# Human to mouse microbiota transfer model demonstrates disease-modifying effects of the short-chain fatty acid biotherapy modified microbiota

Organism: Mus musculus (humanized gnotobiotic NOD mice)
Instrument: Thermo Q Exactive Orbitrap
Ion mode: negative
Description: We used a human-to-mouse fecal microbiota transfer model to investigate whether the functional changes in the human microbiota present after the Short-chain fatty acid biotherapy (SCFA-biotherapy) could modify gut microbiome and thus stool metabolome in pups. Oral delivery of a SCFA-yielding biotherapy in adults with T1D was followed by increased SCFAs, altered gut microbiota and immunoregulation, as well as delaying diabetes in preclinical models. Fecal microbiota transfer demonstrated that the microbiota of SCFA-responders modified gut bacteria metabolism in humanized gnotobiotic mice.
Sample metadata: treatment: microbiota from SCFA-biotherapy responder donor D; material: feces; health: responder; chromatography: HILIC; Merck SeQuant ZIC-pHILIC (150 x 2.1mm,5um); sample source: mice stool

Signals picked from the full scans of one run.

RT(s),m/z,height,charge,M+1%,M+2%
544,267.110,1.5e6,-,-,-
544,169.051,1.2e6,-,-,-
544,230.029,8.8e5,-,-,-
544,382.162,7.1e5,-,-,-
544,129.019,6.9e5,-,-,-
544,365.123,5.2e5,-,-,-
544,156.049,4.0e5,-,-,-
544,250.038,3.2e5,-,-,-
544,413.164,3.2e5,-,-,-
544,328.103,3.1e5,-,-,-
545,330.115,1.3e6,2,45,-
545,232.119,7.5e5,-,-,-
545,209.082,7.4e5,-,-,-
545,177.077,5.7e5,-,-,-
545,322.093,4.6e5,-,-,-
545,256.130,2.9e5,-,-,-
546,262.083,2.0e6,-,-,-
546,352.188,3.3e5,-,-,-
547,177.040,2.4e6,-,-,-
547,143.071,1.4e6,-,-,-
547,187.072,6.8e5,-,-,-
547,305.161,5.5e5,-,-,-
547,285.041,5.0e5,-,-,-
547,229.098,4.6e5,-,-,-
547,569.141,3.4e5,-,-,-
547,117.019,3.1e5,-,-,-
548,302.088,7.1e5,-,-,-
548,343.102,5.2e5,-,-,-
548,379.162,3.9e5,-,-,-
548,333.029,3.7e5,-,-,-
548,303.144,3.1e5,-,-,-
548,236.990,3.0e5,-,-,-
549,207.087,7.0e5,-,-,-
549,232.028,6.5e5,-,-,-
549,329.657,6.2e5,-,-,-
549,557.167,5.0e5,-,-,-
549,209.056,3.2e5,-,-,-
550,266.103,1.6e6,-,-,-
550,234.063,1.1e6,-,-,-
550,660.321,7.3e5,-,-,-
550,294.146,6.6e5,-,-,-
550,404.696,5.1e5,-,-,-
550,269.150,3.7e5,-,-,-
550,170.046,3.4e5,-,-,-
550,276.102,3.3e5,-,-,-
550,156.041,3.2e5,-,-,-
550,388.172,3.2e5,-,-,-
550,153.056,3.1e5,-,-,-
551,144.066,1.2e6,-,-,-
551,156.030,9.2e5,-,-,-
551,178.018,8.1e5,-,-,-
551,205.035,6.2e5,-,-,-
551,284.066,3.6e5,-,-,-
551,252.034,3.1e5,-,-,-
552,148.077,6.2e5,-,-,-
552,260.113,4.6e5,-,-,-
552,232.065,4.3e5,-,-,-
552,280.094,3.6e5,-,-,-
552,120.045,3.2e5,-,-,-
552,297.036,4.8e5,-,-,-
552,269.462,3.5e5,-,-,-
553,193.050,9.2e5,-,-,-
553,211.028,7.5e5,-,-,-
553,347.125,3.8e5,-,-,-
553,376.070,3.6e5,-,-,-
553,222.078,3.5e5,-,-,-
553,149.082,3.3e5,-,-,-
553,427.173,3.3e5,-,-,-
554,191.056,1.5e6,-,-,-
554,251.023,5.0e5,-,-,-
554,221.013,4.5e5,-,-,-
555,307.049,1.5e6,-,-,-
555,175.025,1.3e6,-,-,-
555,291.054,9.0e5,-,-,-
555,285.061,7.4e5,-,-,-
555,833.876,6.1e5,2,89,-
555,304.151,5.1e5,-,-,-
555,320.129,4.2e5,-,-,-
555,463.088,3.8e5,-,-,-
555,399.584,3.1e5,-,-,-
555,399.141,3.0e5,-,-,-
556,537.124,3.1e6,1,31,11
556,191.002,2.9e6,-,-,-
556,404.194,1.5e6,1,21,-
556,377.156,1.0e6,-,-,-
556,174.056,9.4e5,-,-,-
556,344.182,5.7e5,-,-,-
556,314.123,5.4e5,-,-,-
556,619.127,4.5e5,-,-,-
556,212.093,4.4e5,-,-,-
556,530.129,3.2e5,-,-,-
557,236.104,7.4e5,-,-,-
557,374.157,4.1e5,-,-,-
557,261.087,3.1e5,-,-,-
558,165.067,2.1e6,1,12,-
559,134.047,2.1e6,-,-,-
559,135.045,1.3e6,-,-,-
559,210.041,9.4e5,-,-,-
559,138.056,8.4e5,-,-,-
559,369.049,7.4e5,-,-,-
559,167.002,7.1e5,-,-,-
559,222.974,5.2e5,-,-,-
559,123.056,4.4e5,-,-,-
559,134.037,3.8e5,-,-,-
560,238.083,1.4e6,-,-,-
560,235.071,5.9e5,-,-,-
560,331.164,4.2e5,-,-,-
560,282.061,4.2e5,-,-,-
560,240.064,3.3e5,-,-,-
560,604.294,3.1e5,-,-,-
560,181.018,3.0e5,-,-,-
561,199.061,1.9e6,-,-,-
561,335.061,1.1e6,-,-,-
561,599.151,8.6e5,-,-,-
561,300.108,3.9e5,-,-,-
561,284.126,3.3e5,-,-,-
561,248.057,3.1e5,-,-,-
562,182.046,1.9e6,-,-,-
562,191.083,4.6e5,-,-,-
562,227.115,3.4e5,-,-,-
562,216.078,3.3e5,-,-,-
562,253.131,3.2e5,-,-,-
562,216.051,1.6e6,-,-,-
562,116.072,1.2e6,-,-,-
562,166.018,5.4e5,-,-,-
562,185.106,4.5e5,-,-,-
562,214.036,4.2e5,-,-,-
562,327.167,4.1e5,-,-,-
562,359.098,3.9e5,-,-,-
562,313.053,3.7e5,-,-,-
562,389.108,3.1e5,-,-,-
563,332.078,1.0e6,1,25,-
563,223.109,8.7e5,-,-,-
563,195.077,6.5e5,-,-,-
563,370.113,5.6e5,-,-,-
563,227.023,4.4e5,-,-,-
563,375.129,4.1e5,-,-,-
563,430.065,3.5e5,-,-,-
564,598.149,3.1e6,-,-,-
564,110.976,3.0e6,-,-,-
564,212.056,2.3e6,-,-,-
564,276.073,1.2e6,-,-,-
564,371.218,1.1e6,-,-,-
564,223.064,1.1e6,-,-,-
564,399.082,9.6e5,2,48,-
564,101.024,8.6e5,-,-,-
564,331.119,4.6e5,-,-,-
564,269.139,4.4e5,-,-,-
564,229.083,4.2e5,-,-,-
564,428.178,4.2e5,-,-,-
565,121.058,1.9e6,-,-,-
565,154.014,7.0e5,-,-,-
565,173.093,4.3e5,-,-,-
565,338.090,3.3e5,-,-,-
566,799.170,3.4e5,-,-,-
566,226.083,2.9e5,-,-,-
567,240.028,8.4e5,-,-,-
567,213.088,7.3e5,-,-,-
567,159.077,5.3e5,-,-,-
567,213.041,4.6e5,-,-,-
567,316.034,3.4e5,-,-,-
567,183.030,2.9e5,-,-,-
568,267.047,1.1e6,-,-,-
568,337.140,3.6e5,-,-,-
568,421.183,3.4e5,-,-,-
568,530.257,3.4e5,-,-,-
568,293.088,3.2e5,-,-,-
569,273.062,2.0e6,-,-,-
569,204.051,1.8e6,-,-,-
569,121.029,1.6e6,-,-,-
569,145.051,1.1e6,-,-,-
569,225.040,6.4e5,-,-,-
569,275.071,6.1e5,-,-,-
569,249.098,4.0e5,-,-,-
569,384.130,3.0e5,-,-,-
569,351.156,3.0e5,-,-,-
569,219.175,3.0e5,-,-,-
570,126.020,2.0e6,-,-,-
570,358.114,4.0e5,-,-,-
570,436.109,3.3e5,-,-,-
570,179.046,3.2e5,-,-,-
570,157.014,3.1e5,-,-,-
571,123.045,7.3e5,-,-,-
571,163.040,6.7e5,-,-,-
571,449.130,6.6e5,-,-,-
571,386.109,6.2e5,-,-,-
571,232.054,3.3e5,-,-,-
571,172.007,3.1e5,-,-,-
572,183.066,2.6e6,-,-,-
572,392.146,5.4e5,-,-,-
572,331.150,4.6e5,-,-,-
572,201.052,4.3e5,-,-,-
572,293.033,3.5e5,-,-,-
572,371.097,3.3e5,-,-,-
572,487.305,3.1e5,-,-,-
572,246.098,2.1e6,1,14,-
572,144.103,9.9e5,-,-,-
572,195.569,6.7e5,-,-,-
572,203.032,5.3e5,-,-,-
572,110.025,3.4e5,-,-,-
